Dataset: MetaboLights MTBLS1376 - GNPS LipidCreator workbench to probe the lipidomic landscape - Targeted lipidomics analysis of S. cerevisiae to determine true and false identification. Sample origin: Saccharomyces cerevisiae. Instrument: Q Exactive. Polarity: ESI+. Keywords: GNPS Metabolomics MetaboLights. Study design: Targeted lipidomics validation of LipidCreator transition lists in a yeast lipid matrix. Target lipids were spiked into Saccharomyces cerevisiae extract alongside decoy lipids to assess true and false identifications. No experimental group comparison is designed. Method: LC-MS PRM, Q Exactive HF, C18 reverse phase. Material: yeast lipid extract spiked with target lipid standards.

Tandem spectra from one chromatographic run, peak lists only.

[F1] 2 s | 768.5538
MZ=53.9842; rel=5 / MZ=77.9730; rel=5 / MZ=131.0769; rel=5 / MZ=186.0092; rel=6 / MZ=212.0284; rel=100 / MZ=212.0416; rel=46 / MZ=376.8488; rel=45 / MZ=388.6973; rel=5 / MZ=394.8610; rel=7 / MZ=414.7485; rel=5 / MZ=474.8261; rel=55 / MZ=484.0786; rel=5 / MZ=510.7490; rel=5 / MZ=556.2342; rel=6

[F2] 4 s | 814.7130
MZ=70.9604; rel=5 / MZ=86.9351; rel=4 / MZ=211.7744; rel=37 / MZ=211.7872; rel=100 / MZ=334.6620; rel=5 / MZ=764.9616; rel=5

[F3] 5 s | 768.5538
MZ=65.8990; rel=6 / MZ=125.0972; rel=6 / MZ=242.1958; rel=5 / MZ=270.7594; rel=5 / MZ=345.3251; rel=7 / MZ=376.8491; rel=100 / MZ=394.8593; rel=9 / MZ=437.4172; rel=7 / MZ=453.0889; rel=6 / MZ=461.1209; rel=5 / MZ=474.8260; rel=66 / MZ=713.0637; rel=17

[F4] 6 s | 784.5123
MZ=112.0915; rel=4 / MZ=113.0982; rel=3 / MZ=257.2454; rel=3 / MZ=300.7028; rel=3 / MZ=392.8210; rel=100 / MZ=490.7954; rel=19 / MZ=713.1150; rel=15

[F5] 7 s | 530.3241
MZ=71.0471; rel=4 / MZ=81.8873; rel=4 / MZ=106.9990; rel=4 / MZ=133.0863; rel=5 / MZ=186.1382; rel=4 / MZ=200.1569; rel=4 / MZ=206.1962; rel=4 / MZ=212.0209; rel=21 / MZ=212.0333; rel=100 / MZ=291.2313; rel=5 / MZ=359.2082; rel=12 / MZ=371.2637; rel=5 / MZ=420.1039; rel=4 / MZ=424.4985; rel=4 / MZ=485.3460; rel=7

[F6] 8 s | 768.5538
MZ=76.1009; rel=5 / MZ=113.9423; rel=5 / MZ=123.8574; rel=5 / MZ=137.9223; rel=5 / MZ=194.1985; rel=5 / MZ=207.2532; rel=6 / MZ=260.9399; rel=6 / MZ=274.2126; rel=6 / MZ=307.9473; rel=5 / MZ=352.8311; rel=6 / MZ=364.9197; rel=5 / MZ=376.8485; rel=100 / MZ=394.8582; rel=10 / MZ=474.8257; rel=81 / MZ=712.9900; rel=27

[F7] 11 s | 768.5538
MZ=64.9636; rel=4 / MZ=65.0745; rel=4 / MZ=65.9517; rel=4 / MZ=230.0842; rel=5 / MZ=233.1666; rel=5 / MZ=260.0412; rel=4 / MZ=306.9943; rel=5 / MZ=321.3267; rel=5 / MZ=376.8486; rel=100 / MZ=394.8586; rel=30 / MZ=474.1398; rel=5 / MZ=474.8257; rel=72 / MZ=712.9977; rel=10 / MZ=713.0657; rel=11

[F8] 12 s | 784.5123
MZ=61.9194; rel=3 / MZ=212.0243; rel=100 / MZ=214.7590; rel=3 / MZ=219.0915; rel=4 / MZ=233.0650; rel=3 / MZ=392.8209; rel=88 / MZ=490.7949; rel=15 / MZ=492.2131; rel=4 / MZ=708.8482; rel=3 / MZ=710.5770; rel=4

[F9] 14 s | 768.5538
MZ=57.0850; rel=5 / MZ=65.0533; rel=5 / MZ=71.8974; rel=6 / MZ=353.1148; rel=5 / MZ=376.8484; rel=100 / MZ=394.8590; rel=24 / MZ=405.6853; rel=5 / MZ=410.0088; rel=5 / MZ=474.8253; rel=68 / MZ=713.0654; rel=13

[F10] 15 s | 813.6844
MZ=59.9263; rel=6 / MZ=77.9228; rel=6 / MZ=187.0540; rel=8 / MZ=187.8803; rel=6 / MZ=195.0567; rel=6 / MZ=202.1676; rel=6 / MZ=212.0174; rel=100 / MZ=212.0304; rel=86 / MZ=428.9463; rel=7 / MZ=430.9580; rel=7 / MZ=506.2963; rel=7 / MZ=511.7361; rel=8 / MZ=543.0787; rel=6 / MZ=619.9174; rel=7 / MZ=720.6131; rel=6

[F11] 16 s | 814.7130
MZ=74.0973; rel=4 / MZ=76.9231; rel=4 / MZ=92.9119; rel=4 / MZ=108.8940; rel=4 / MZ=211.7711; rel=100 / MZ=211.7839; rel=27 / MZ=304.8200; rel=5 / MZ=547.8530; rel=5 / MZ=660.6672; rel=5

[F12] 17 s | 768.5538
MZ=93.0485; rel=5 / MZ=150.1964; rel=5 / MZ=293.9612; rel=5 / MZ=341.1994; rel=4 / MZ=376.8488; rel=100 / MZ=394.8585; rel=11 / MZ=474.8259; rel=86 / MZ=587.6450; rel=6 / MZ=646.3578; rel=5 / MZ=712.8747; rel=19

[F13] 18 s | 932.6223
MZ=92.9408; rel=4 / MZ=212.0182; rel=100 / MZ=212.0309; rel=26 / MZ=214.0811; rel=5 / MZ=252.2708; rel=5 / MZ=300.0605; rel=4 / MZ=362.1090; rel=5 / MZ=540.7712; rel=24 / MZ=638.7443; rel=9

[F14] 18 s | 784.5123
MZ=74.0892; rel=4 / MZ=113.9267; rel=4 / MZ=122.9118; rel=4 / MZ=128.0651; rel=4 / MZ=128.8326; rel=4 / MZ=231.1153; rel=4 / MZ=251.8369; rel=4 / MZ=263.2152; rel=4 / MZ=277.1371; rel=4 / MZ=330.8381; rel=4 / MZ=392.8211; rel=100 / MZ=490.7943; rel=17 / MZ=549.9789; rel=5 / MZ=551.4503; rel=5 / MZ=603.2623; rel=4 / MZ=711.7519; rel=9 / MZ=711.8205; rel=10

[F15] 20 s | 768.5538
MZ=146.1400; rel=4 / MZ=146.9217; rel=4 / MZ=376.8488; rel=100 / MZ=394.8593; rel=29 / MZ=398.1229; rel=4 / MZ=474.4084; rel=4 / MZ=474.8252; rel=84 / MZ=561.7636; rel=4 / MZ=580.4946; rel=4 / MZ=604.6807; rel=4 / MZ=713.0704; rel=4 / MZ=713.1343; rel=11

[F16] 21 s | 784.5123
MZ=57.8927; rel=4 / MZ=63.9669; rel=4 / MZ=67.9025; rel=5 / MZ=89.9896; rel=5 / MZ=220.8917; rel=5 / MZ=227.2712; rel=5 / MZ=227.9457; rel=5 / MZ=306.0222; rel=5 / MZ=322.2639; rel=5 / MZ=335.0385; rel=5 / MZ=377.0378; rel=5 / MZ=392.8209; rel=100 / MZ=461.5258; rel=5 / MZ=490.7962; rel=6 / MZ=584.3280; rel=4 / MZ=620.4219; rel=5 / MZ=713.0021; rel=16

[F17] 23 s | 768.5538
MZ=124.9228; rel=5 / MZ=133.9357; rel=4 / MZ=181.0920; rel=4 / MZ=195.0480; rel=5 / MZ=224.7713; rel=5 / MZ=352.1725; rel=5 / MZ=376.8484; rel=100 / MZ=394.8590; rel=23 / MZ=397.4908; rel=5 / MZ=413.6580; rel=5 / MZ=413.6900; rel=5 / MZ=424.7559; rel=6 / MZ=466.2695; rel=5 / MZ=474.8260; rel=93 / MZ=644.6434; rel=5 / MZ=713.0913; rel=22

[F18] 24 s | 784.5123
MZ=67.8795; rel=6 / MZ=77.0251; rel=6 / MZ=80.9286; rel=6 / MZ=81.9178; rel=6 / MZ=162.9552; rel=5 / MZ=166.1653; rel=5 / MZ=189.0172; rel=5 / MZ=264.1353; rel=6 / MZ=347.1964; rel=7 / MZ=361.0366; rel=6 / MZ=392.8210; rel=100 / MZ=490.7954; rel=11 / MZ=508.8008; rel=6 / MZ=658.0242; rel=6 / MZ=682.2191; rel=7 / MZ=712.9313; rel=22 / MZ=717.4995; rel=7

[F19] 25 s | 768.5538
MZ=78.0030; rel=4 / MZ=110.0048; rel=4 / MZ=151.0963; rel=3 / MZ=196.9942; rel=3 / MZ=212.0146; rel=100 / MZ=294.7847; rel=3 / MZ=327.9746; rel=3 / MZ=376.8485; rel=77 / MZ=394.8590; rel=21 / MZ=474.7093; rel=3 / MZ=474.8255; rel=61 / MZ=737.1689; rel=3

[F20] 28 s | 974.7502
MZ=95.0770; rel=6 / MZ=102.0021; rel=6 / MZ=117.9925; rel=6 / MZ=211.8237; rel=5 / MZ=212.0028; rel=56 / MZ=212.0157; rel=100 / MZ=240.9863; rel=5 / MZ=241.8805; rel=5 / MZ=260.9981; rel=7 / MZ=261.2274; rel=5 / MZ=365.6677; rel=7 / MZ=458.0646; rel=6 / MZ=484.7791; rel=11 / MZ=778.9780; rel=7 / MZ=878.1249; rel=7

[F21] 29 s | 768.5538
MZ=64.9981; rel=4 / MZ=116.0561; rel=4 / MZ=123.9826; rel=3 / MZ=127.0287; rel=4 / MZ=197.0924; rel=4 / MZ=229.1997; rel=4 / MZ=341.6897; rel=4 / MZ=376.8489; rel=100 / MZ=394.8592; rel=35 / MZ=474.8260; rel=91 / MZ=502.5830; rel=4 / MZ=713.0217; rel=13

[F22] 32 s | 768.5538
MZ=64.9406; rel=4 / MZ=137.1782; rel=4 / MZ=167.7975; rel=4 / MZ=199.8315; rel=4 / MZ=210.8219; rel=4 / MZ=215.0662; rel=4 / MZ=293.2126; rel=4 / MZ=337.3885; rel=4 / MZ=372.1424; rel=4 / MZ=376.8485; rel=100 / MZ=393.8851; rel=4 / MZ=394.8589; rel=23 / MZ=411.1798; rel=4 / MZ=425.1065; rel=4 / MZ=453.2433; rel=4 / MZ=474.8254; rel=67 / MZ=618.9726; rel=5 / MZ=712.9260; rel=20

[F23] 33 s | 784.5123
MZ=109.0751; rel=6 / MZ=113.1310; rel=5 / MZ=133.1643; rel=5 / MZ=349.1124; rel=7 / MZ=392.8208; rel=100 / MZ=423.4730; rel=6 / MZ=490.7949; rel=11 / MZ=587.0521; rel=5 / MZ=677.7619; rel=6 / MZ=711.8076; rel=24 / MZ=738.9080; rel=7 / MZ=746.6905; rel=6 / MZ=779.3625; rel=6

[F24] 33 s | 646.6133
MZ=51.9029; rel=5 / MZ=114.1457; rel=6 / MZ=172.0013; rel=5 / MZ=212.0010; rel=58 / MZ=212.0138; rel=100 / MZ=221.9312; rel=6 / MZ=224.1553; rel=6 / MZ=312.1520; rel=7 / MZ=505.4958; rel=7

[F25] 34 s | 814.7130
MZ=60.9258; rel=5 / MZ=80.9932; rel=5 / MZ=211.7554; rel=100 / MZ=211.7683; rel=54 / MZ=373.8017; rel=5

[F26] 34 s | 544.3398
MZ=50.0318; rel=5 / MZ=70.9342; rel=5 / MZ=132.8604; rel=5 / MZ=211.8230; rel=100 / MZ=211.8361; rel=72 / MZ=243.9606; rel=6 / MZ=302.6750; rel=5 / MZ=354.1390; rel=6 / MZ=364.1941; rel=7

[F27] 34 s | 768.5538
MZ=64.9530; rel=3 / MZ=73.8976; rel=4 / MZ=120.8438; rel=4 / MZ=156.8091; rel=4 / MZ=303.7666; rel=4 / MZ=376.8488; rel=100 / MZ=394.8587; rel=21 / MZ=474.8261; rel=50 / MZ=713.0906; rel=15

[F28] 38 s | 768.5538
MZ=57.9160; rel=4 / MZ=65.9795; rel=3 / MZ=76.9032; rel=4 / MZ=136.1729; rel=4 / MZ=317.3903; rel=4 / MZ=318.8867; rel=4 / MZ=376.8486; rel=100 / MZ=382.3485; rel=4 / MZ=394.8590; rel=21 / MZ=474.8253; rel=72 / MZ=500.2485; rel=4 / MZ=609.1028; rel=4 / MZ=634.4395; rel=4 / MZ=707.5536; rel=4 / MZ=713.0208; rel=6 / MZ=713.0797; rel=7

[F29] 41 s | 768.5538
MZ=88.9575; rel=4 / MZ=99.0127; rel=4 / MZ=122.0278; rel=4 / MZ=158.8878; rel=4 / MZ=181.0081; rel=4 / MZ=188.9828; rel=4 / MZ=191.1860; rel=4 / MZ=356.7550; rel=4 / MZ=359.7757; rel=5 / MZ=376.8484; rel=100 / MZ=394.8584; rel=32 / MZ=451.6775; rel=5 / MZ=474.8259; rel=85 / MZ=517.1105; rel=4 / MZ=621.4690; rel=5 / MZ=712.8482; rel=18

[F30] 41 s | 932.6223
MZ=80.0676; rel=3 / MZ=94.0312; rel=3 / MZ=95.9464; rel=4 / MZ=103.9162; rel=3 / MZ=161.0819; rel=3 / MZ=212.0005; rel=100 / MZ=265.7896; rel=3 / MZ=343.3727; rel=4 / MZ=426.7551; rel=4 / MZ=457.3795; rel=4 / MZ=509.9678; rel=4 / MZ=540.7712; rel=17 / MZ=556.5330; rel=4 / MZ=638.7453; rel=14 / MZ=809.7022; rel=3 / MZ=854.2415; rel=4
